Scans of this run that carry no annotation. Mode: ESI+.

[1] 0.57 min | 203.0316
57.0706 | 14; 58.0658 | 4; 60.0451 | 2; 72.0813 | 5; 84.0813 | 7; 84.9604 | 7; 96.0449 | 4; 97.0286 | 3; 112.1124 | 70; 113.1155 | 5; 114.0551 | 6; 126.0550 | 3; 129.1387 | 100; 130.1420 | 5; 149.0233 | 82; 161.0961 | 9; 176.9805 | 11; 177.9803 | 7; 178.9763 | 12; 185.0959 | 4; 200.9963 | 9

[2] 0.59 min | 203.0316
57.0706 | 13; 58.0657 | 4; 60.0450 | 3; 72.0813 | 5; 84.0449 | 3; 84.0813 | 8; 84.9600 | 5; 96.0448 | 5; 112.1123 | 69; 113.1156 | 5; 114.0550 | 6; 126.0552 | 3; 129.1386 | 100; 130.1423 | 8; 149.0232 | 76; 161.0957 | 7; 176.9804 | 11; 177.9801 | 8; 178.9769 | 14; 185.0958 | 4; 200.9963 | 8

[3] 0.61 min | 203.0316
56.9655 | 3; 57.0706 | 8; 58.0658 | 5; 60.0451 | 3; 72.0814 | 6; 84.0448 | 3; 84.0811 | 5; 84.9604 | 6; 96.0448 | 4; 97.0286 | 3; 112.1123 | 71; 113.1157 | 5; 114.0552 | 5; 126.0550 | 3; 129.1387 | 100; 130.1422 | 6; 149.0232 | 79; 161.0958 | 7; 176.9803 | 8; 177.9797 | 8; 178.9774 | 12; 185.0963 | 5; 194.9916 | 3; 196.9877 | 3; 200.9965 | 8

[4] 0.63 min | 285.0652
57.0705 | 4; 69.0703 | 2; 89.0601 | 3; 98.9845 | 4; 126.1274 | 4; 153.0034 | 13; 155.0192 | 15; 171.0139 | 100; 172.0142 | 10; 194.0293 | 2; 221.1028 | 9; 236.9493 | 9; 237.0974 | 14; 244.9359 | 23; 260.9344 | 17; 260.9590 | 3; 262.9259 | 25; 263.9045 | 31; 278.9456 | 8; 280.9387 | 11

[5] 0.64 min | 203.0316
56.9655 | 3; 57.0706 | 11; 58.0658 | 5; 60.0450 | 4; 72.0815 | 6; 84.0449 | 4; 84.0812 | 5; 84.9602 | 6; 96.0444 | 4; 97.0291 | 2; 112.1124 | 75; 113.1157 | 4; 114.0554 | 6; 129.1387 | 100; 130.1419 | 6; 149.0234 | 80; 161.0960 | 9; 176.9806 | 13; 177.9802 | 6; 178.9770 | 16; 185.0967 | 4; 194.9917 | 3; 195.9906 | 3; 196.9883 | 4; 200.9971 | 8

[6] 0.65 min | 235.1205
55.9349 | 13; 57.0706 | 38; 61.9529 | 3; 84.9603 | 56; 102.9707 | 5; 109.1009 | 3; 112.0373 | 4; 147.1172 | 3; 177.9398 | 3; 179.1066 | 100; 180.1100 | 4; 183.9123 | 21; 185.9292 | 4; 201.9230 | 30; 203.9380 | 18; 210.9508 | 33; 211.9274 | 4; 212.9452 | 12; 212.9643 | 14; 213.9225 | 89; 216.9406 | 5; 219.9339 | 10; 227.9384 | 4; 228.9614 | 18; 230.9297 | 7; 230.9564 | 16; 231.9336 | 15; 233.1549 | 3

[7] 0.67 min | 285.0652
57.0704 | 2; 63.0002 | 3; 71.0862 | 4; 84.9601 | 4; 98.9846 | 4; 126.1286 | 3; 153.0033 | 14; 155.0197 | 16; 160.9753 | 4; 171.0139 | 100; 172.0136 | 14; 185.0293 | 3; 194.0301 | 4; 206.1486 | 2; 221.1025 | 6; 236.9474 | 5; 237.0972 | 17; 244.9361 | 21; 245.8947 | 3; 250.9500 | 2; 260.9322 | 18; 262.9276 | 27; 263.9049 | 35; 263.9292 | 4; 264.9809 | 3; 270.0487 | 3; 270.8125 | 3; 280.9390 | 6

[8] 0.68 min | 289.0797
67.0548 | 14; 72.0812 | 81; 81.0701 | 12; 84.0811 | 25; 84.9600 | 11; 90.9771 | 31; 93.0703 | 21; 98.9847 | 20; 127.0387 | 15; 135.1169 | 14; 149.1320 | 14; 174.0388 | 21; 217.2021 | 20; 222.7486 | 12; 234.9522 | 26; 260.9328 | 84; 263.9050 | 24; 264.9059 | 23; 270.9167 | 51; 271.2491 | 100; 278.9427 | 28; 287.0554 | 16

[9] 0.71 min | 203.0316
56.9654 | 3; 57.0707 | 13; 58.0657 | 4; 60.0450 | 4; 72.0814 | 6; 84.0814 | 8; 84.9601 | 6; 96.0447 | 4; 112.1124 | 78; 113.1158 | 4; 114.0553 | 7; 129.1388 | 100; 130.1423 | 6; 149.0234 | 88; 155.8998 | 3; 161.0959 | 8; 176.9806 | 10; 177.9800 | 8; 178.9764 | 14; 194.9913 | 4; 195.9905 | 3; 196.9890 | 3; 200.9967 | 7

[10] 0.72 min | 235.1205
53.0390 | 2; 53.9235 | 3; 55.9350 | 21; 57.0706 | 39; 81.0705 | 4; 83.0860 | 4; 84.9603 | 48; 102.9706 | 4; 149.0238 | 6; 179.1064 | 96; 180.1089 | 11; 183.9122 | 31; 185.9279 | 3; 201.9225 | 29; 203.9386 | 19; 210.9507 | 21; 211.9259 | 4; 212.9459 | 5; 212.9644 | 7; 213.9225 | 100; 217.1960 | 4; 219.9333 | 14; 222.7861 | 3; 228.9607 | 15; 230.9332 | 5; 230.9574 | 15; 231.9335 | 14

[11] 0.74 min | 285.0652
53.9059 | 2; 63.0002 | 3; 69.0707 | 3; 71.0863 | 3; 83.0861 | 3; 89.0604 | 3; 104.9468 | 2; 111.0190 | 2; 125.0001 | 3; 153.0030 | 11; 155.0192 | 15; 171.0138 | 100; 172.0142 | 12; 173.0108 | 4; 179.1347 | 3; 186.0300 | 3; 194.0297 | 3; 221.1019 | 5; 236.9494 | 3; 237.0971 | 14; 244.9365 | 25; 260.9321 | 14; 262.9256 | 28; 263.9053 | 41; 278.9418 | 3; 280.9379 | 11

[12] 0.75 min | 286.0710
57.0705 | 4; 63.0003 | 5; 72.0814 | 5; 84.9597 | 5; 98.9843 | 7; 103.0754 | 3; 125.0000 | 5; 126.1277 | 4; 136.1218 | 3; 143.1297 | 3; 153.0031 | 6; 155.0190 | 23; 160.9769 | 6; 171.0138 | 100; 172.0133 | 7; 173.0098 | 4; 194.0300 | 4; 221.1025 | 4; 222.9694 | 3; 237.0973 | 18; 244.9366 | 20; 245.9356 | 4; 260.9290 | 4; 262.9268 | 25; 263.9048 | 60; 264.9040 | 4; 280.9389 | 18; 284.2945 | 4

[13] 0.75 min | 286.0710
51.9589 | 3; 55.0549 | 3; 57.0704 | 3; 63.0002 | 14; 72.0813 | 3; 82.9849 | 3; 85.1016 | 4; 98.9846 | 7; 153.0035 | 12; 155.0190 | 13; 160.9769 | 4; 171.0138 | 100; 172.0140 | 5; 173.0109 | 4; 221.1031 | 5; 237.0959 | 21; 244.9360 | 24; 252.7447 | 3; 260.9352 | 5; 262.9252 | 23; 263.7250 | 3; 263.9048 | 82; 270.9056 | 3; 280.9366 | 21; 284.2949 | 6

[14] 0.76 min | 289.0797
61.9670 | 15; 72.0813 | 75; 73.0650 | 18; 81.0703 | 22; 84.0813 | 35; 84.9602 | 31; 90.9770 | 100; 95.0856 | 20; 98.9844 | 32; 129.1019 | 20; 174.0390 | 23; 185.0197 | 18; 192.2020 | 16; 204.8444 | 18; 204.9350 | 19; 217.2024 | 18; 234.9522 | 64; 260.9329 | 92; 263.9051 | 65; 264.9049 | 34; 265.9006 | 35; 267.0591 | 26; 270.9180 | 38; 271.2491 | 82; 278.9436 | 34

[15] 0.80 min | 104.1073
56.9655 | 3; 58.0658 | 2; 60.9872 | 8; 71.9525 | 2; 78.9976 | 21; 80.9932 | 2; 84.9602 | 9; 97.0080 | 100; 99.0036 | 21; 104.1073 | 6

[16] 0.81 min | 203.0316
57.0705 | 14; 60.0451 | 2; 72.0814 | 6; 84.0450 | 2; 84.0812 | 7; 84.9601 | 7; 96.0448 | 5; 112.1123 | 73; 113.1157 | 4; 114.0554 | 7; 126.0551 | 4; 129.1386 | 100; 130.1419 | 6; 149.0232 | 98; 155.8997 | 5; 161.0963 | 10; 176.9806 | 10; 177.9794 | 8; 178.9771 | 14; 185.0958 | 2; 192.9115 | 2; 195.9915 | 2; 196.9885 | 4; 200.9968 | 10

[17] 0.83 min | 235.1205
55.9350 | 21; 57.0706 | 37; 69.0705 | 2; 83.0862 | 3; 84.9604 | 44; 95.0860 | 3; 102.9707 | 7; 123.0436 | 3; 149.0242 | 4; 176.9079 | 3; 179.1067 | 92; 180.1098 | 5; 183.9118 | 33; 184.9704 | 4; 201.9232 | 32; 203.9382 | 18; 210.9498 | 24; 212.9458 | 5; 212.9643 | 13; 213.9225 | 100; 217.1937 | 4; 219.9334 | 19; 224.9395 | 3; 228.9611 | 14; 230.9310 | 13; 230.9568 | 13; 231.9327 | 14

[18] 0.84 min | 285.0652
57.0706 | 4; 63.0003 | 6; 71.0860 | 4; 83.0857 | 4; 89.0604 | 5; 98.9845 | 6; 114.9613 | 4; 124.9996 | 3; 126.1276 | 6; 153.0028 | 11; 155.0187 | 16; 160.9761 | 5; 171.0139 | 100; 172.0136 | 5; 194.0306 | 5; 223.1329 | 4; 236.9492 | 7; 237.0974 | 18; 244.9359 | 19; 260.9335 | 15; 262.9254 | 22; 263.9053 | 53; 274.9069 | 4; 278.9456 | 6; 280.9395 | 18

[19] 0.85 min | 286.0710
60.0924 | 3; 61.9541 | 2; 63.0002 | 11; 71.0862 | 4; 81.0702 | 4; 93.0138 | 3; 95.0860 | 4; 97.8798 | 3; 98.9845 | 8; 153.0034 | 8; 155.0191 | 15; 160.9769 | 6; 171.0137 | 100; 172.0145 | 14; 173.0101 | 4; 194.0299 | 4; 221.1012 | 3; 237.0974 | 17; 244.9359 | 19; 260.9333 | 3; 261.9099 | 4; 262.9271 | 32; 263.9049 | 91; 264.9054 | 6; 280.9404 | 23; 284.2943 | 5

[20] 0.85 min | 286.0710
57.0706 | 6; 63.0002 | 8; 72.0814 | 4; 83.0498 | 3; 89.0599 | 5; 98.9846 | 8; 112.0808 | 3; 129.9389 | 3; 153.0031 | 16; 154.9583 | 4; 155.0190 | 14; 171.0137 | 100; 172.0130 | 7; 173.0116 | 5; 221.1016 | 4; 234.9522 | 4; 237.0965 | 14; 240.9076 | 4; 244.9358 | 22; 260.9205 | 3; 262.9269 | 24; 263.9048 | 84; 264.9037 | 5; 271.2487 | 4; 280.9386 | 17; 284.2951 | 6

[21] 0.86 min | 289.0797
66.9667 | 13; 72.0814 | 31; 84.0813 | 15; 84.9605 | 16; 90.9768 | 73; 92.0504 | 11; 98.9844 | 16; 123.8871 | 12; 174.0386 | 33; 204.8106 | 15; 234.9509 | 60; 260.9331 | 100; 263.9045 | 21; 264.9066 | 17; 265.9031 | 20; 270.9176 | 30; 271.2491 | 19; 278.9434 | 19; 286.9224 | 15; 287.0545 | 14

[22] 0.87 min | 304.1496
71.0215 | 7; 72.0812 | 55; 84.9600 | 9; 126.1280 | 77; 143.1526 | 13; 171.0134 | 55; 194.2041 | 10; 198.0037 | 9; 199.8852 | 8; 219.1737 | 84; 234.9520 | 18; 237.0971 | 41; 258.9496 | 72; 262.9265 | 11; 263.9046 | 100; 276.9608 | 12; 300.9101 | 12; 302.3053 | 20

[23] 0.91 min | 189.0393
56.9655 | 47; 72.0810 | 12; 83.0863 | 7; 84.0448 | 28; 84.9603 | 100; 88.0219 | 31; 95.0857 | 6; 100.9914 | 47; 102.9705 | 13; 119.0016 | 34; 119.0855 | 7; 122.0193 | 9; 125.0026 | 7; 126.0548 | 7; 139.0183 | 11; 148.0359 | 9; 149.0232 | 97; 160.9236 | 7; 161.0118 | 7; 161.1323 | 11; 167.0291 | 21; 173.0830 | 6; 178.9336 | 9; 179.0229 | 31; 185.9272 | 27; 186.9352 | 12; 186.9646 | 11; 187.1266 | 9

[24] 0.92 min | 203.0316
57.0706 | 14; 58.0657 | 3; 60.0449 | 4; 72.0812 | 5; 84.0449 | 4; 84.0812 | 7; 84.9603 | 8; 96.0447 | 4; 112.1124 | 70; 113.1157 | 5; 114.0550 | 7; 126.0552 | 2; 129.1387 | 97; 130.1421 | 6; 149.0233 | 100; 155.8998 | 6; 161.0961 | 14; 176.9804 | 14; 177.9800 | 12; 178.9772 | 14; 185.0959 | 5; 194.9909 | 2; 195.9905 | 2; 196.9886 | 2; 199.9968 | 2; 200.9964 | 10

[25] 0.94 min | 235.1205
55.9351 | 25; 57.0706 | 38; 81.0702 | 4; 84.9603 | 22; 102.9706 | 3; 149.0228 | 7; 155.2031 | 3; 172.9522 | 4; 179.1065 | 88; 180.1098 | 13; 183.9117 | 34; 184.9712 | 3; 201.9227 | 43; 203.9385 | 22; 210.9512 | 16; 211.9269 | 6; 212.9454 | 5; 212.9637 | 4; 213.9226 | 100; 216.9427 | 4; 219.1383 | 4; 219.9327 | 14; 228.9604 | 13; 229.8831 | 3; 230.9566 | 12; 231.9333 | 19

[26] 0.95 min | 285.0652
57.0704 | 5; 60.9888 | 3; 63.0001 | 5; 71.0860 | 4; 98.9845 | 5; 124.9997 | 3; 126.1275 | 4; 153.0031 | 19; 155.0187 | 17; 160.9770 | 8; 171.0139 | 100; 172.0139 | 9; 194.0305 | 5; 221.1017 | 6; 237.0965 | 22; 244.9359 | 24; 259.9656 | 4; 260.9323 | 18; 262.9271 | 25; 263.9055 | 74; 278.9429 | 5; 280.9394 | 15; 283.2251 | 8

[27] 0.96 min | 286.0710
63.0002 | 8; 84.9604 | 4; 98.9841 | 5; 125.0000 | 6; 153.0032 | 7; 155.0190 | 17; 160.9764 | 6; 171.0140 | 81; 172.0140 | 6; 237.0970 | 14; 244.9358 | 18; 262.9281 | 20; 263.9046 | 100; 264.9051 | 7; 270.0562 | 4; 280.9387 | 13

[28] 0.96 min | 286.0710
57.0706 | 5; 63.0002 | 4; 71.0862 | 3; 85.1015 | 3; 98.9847 | 12; 125.0005 | 4; 153.0033 | 7; 155.0187 | 14; 160.9766 | 6; 171.0139 | 69; 172.0141 | 5; 173.0113 | 3; 230.9295 | 3; 237.0973 | 14; 244.9361 | 16; 245.8943 | 3; 262.9280 | 19; 263.9048 | 100; 263.9315 | 4; 264.9056 | 4; 274.7391 | 3; 280.9388 | 13; 281.9143 | 7; 284.2952 | 4

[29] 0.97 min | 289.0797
57.0706 | 14; 59.9843 | 12; 83.0857 | 13; 84.9598 | 14; 90.9772 | 100; 174.0382 | 32; 234.9527 | 31; 249.0537 | 14; 260.9316 | 67; 263.9044 | 33; 264.9045 | 32; 265.9026 | 31; 270.9186 | 19; 278.9431 | 27

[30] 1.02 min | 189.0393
56.9654 | 35; 72.0813 | 7; 84.0449 | 29; 84.9603 | 100; 85.0289 | 12; 88.0219 | 35; 100.9915 | 39; 102.9703 | 11; 105.9631 | 6; 119.0018 | 25; 122.0196 | 7; 139.0184 | 10; 143.1621 | 5; 145.1009 | 7; 148.0354 | 10; 149.0235 | 87; 160.9245 | 6; 161.0123 | 10; 161.1329 | 7; 164.0296 | 6; 167.0296 | 10; 176.9817 | 5; 178.9343 | 11; 179.0229 | 21; 185.9281 | 11; 186.9354 | 7; 186.9647 | 11; 187.1268 | 8

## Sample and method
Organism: Glycine max
MS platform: Q Exactive
Method: positive ion mode, Q Exactive, MS2
Dataset: Glycine max (soybean)-MS2
Accession: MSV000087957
